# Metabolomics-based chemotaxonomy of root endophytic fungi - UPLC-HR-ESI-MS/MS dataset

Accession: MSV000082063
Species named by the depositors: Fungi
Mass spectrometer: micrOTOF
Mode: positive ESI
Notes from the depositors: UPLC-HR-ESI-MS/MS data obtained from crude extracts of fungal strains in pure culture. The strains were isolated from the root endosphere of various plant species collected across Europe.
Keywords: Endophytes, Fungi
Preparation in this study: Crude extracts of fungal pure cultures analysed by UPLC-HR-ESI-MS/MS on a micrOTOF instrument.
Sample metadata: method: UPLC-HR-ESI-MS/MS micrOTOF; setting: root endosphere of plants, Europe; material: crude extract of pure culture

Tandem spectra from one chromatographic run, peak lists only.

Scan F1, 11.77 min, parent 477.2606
Dominant (> 20 %)	157.991 157.999 181.014 181.023 181.031 183.028 183.036 190.001 191.097 191.105 237.084 397.215 411.659 411.685

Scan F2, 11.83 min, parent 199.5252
Dominant (> 20 %)	98.984 98.991 98.997 99.003 104.058 113.015 117.027 133.054 141.008 142.998 159.103 170.980 196.997 198.006

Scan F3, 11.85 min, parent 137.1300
Dominant (> 20 %)	130.408

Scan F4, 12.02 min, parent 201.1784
Dominant (> 20 %)	95.075 95.081 95.087 95.093 105.032 107.073 143.957 153.065 159.087

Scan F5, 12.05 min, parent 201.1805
Dominant (> 20 %)	115.002 132.074 190.053

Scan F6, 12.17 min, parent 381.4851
Dominant (> 20 %)	95.075 95.081 95.087 95.093 96.062 105.071 105.078 109.093 109.100 109.106 109.113 123.115 123.122 343.296

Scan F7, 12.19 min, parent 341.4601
Dominant (> 20 %)	95.056 95.068 95.075 95.081 95.087 95.093 97.091 97.098 97.104 99.022 101.068 101.074 109.100 144.048

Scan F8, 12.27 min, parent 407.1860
Dominant (> 20 %)	149.131 199.008 201.002
Intermediate (5–20 %)	97.060 97.066 114.084 136.067 145.094 151.107 157.106 170.093 170.997 199.071 305.163

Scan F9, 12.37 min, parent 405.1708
Dominant (> 20 %)	102.124 165.053 196.997 199.008 200.013 201.011
Intermediate (5–20 %)	95.087 97.085 97.091 119.097 131.083 135.113 136.119 401.237

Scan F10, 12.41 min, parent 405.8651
Dominant (> 20 %)	199.008
Intermediate (5–20 %)	102.117 107.066 127.115 165.021 165.037 183.113 185.121 196.988 199.044 201.002 221.110 241.032 256.089

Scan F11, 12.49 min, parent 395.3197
Dominant (> 20 %)	95.081 95.087 109.106 121.101 133.098 143.082 157.098 157.130 169.092 181.014 195.112 209.123 211.139 251.164

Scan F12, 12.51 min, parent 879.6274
Dominant (> 20 %)	387.165 411.659 411.685 411.737 411.763 649.848 649.880 649.978
Intermediate (5–20 %)	199.008 377.307 377.319 387.153 459.165 649.945

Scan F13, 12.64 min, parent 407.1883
Dominant (> 20 %)	102.124 199.008 201.002
Intermediate (5–20 %)	123.115 135.120 179.088 195.094 213.017 251.164 266.156 267.162 344.321 363.265 389.380

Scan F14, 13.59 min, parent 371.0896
Dominant (> 20 %)	102.130 266.986 268.992
Intermediate (5–20 %)	134.008 149.038 151.013 157.967 167.034 282.053 283.035 285.015 286.991 299.036 368.440

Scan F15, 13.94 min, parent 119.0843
Dominant (> 20 %)	99.909 99.915 99.922
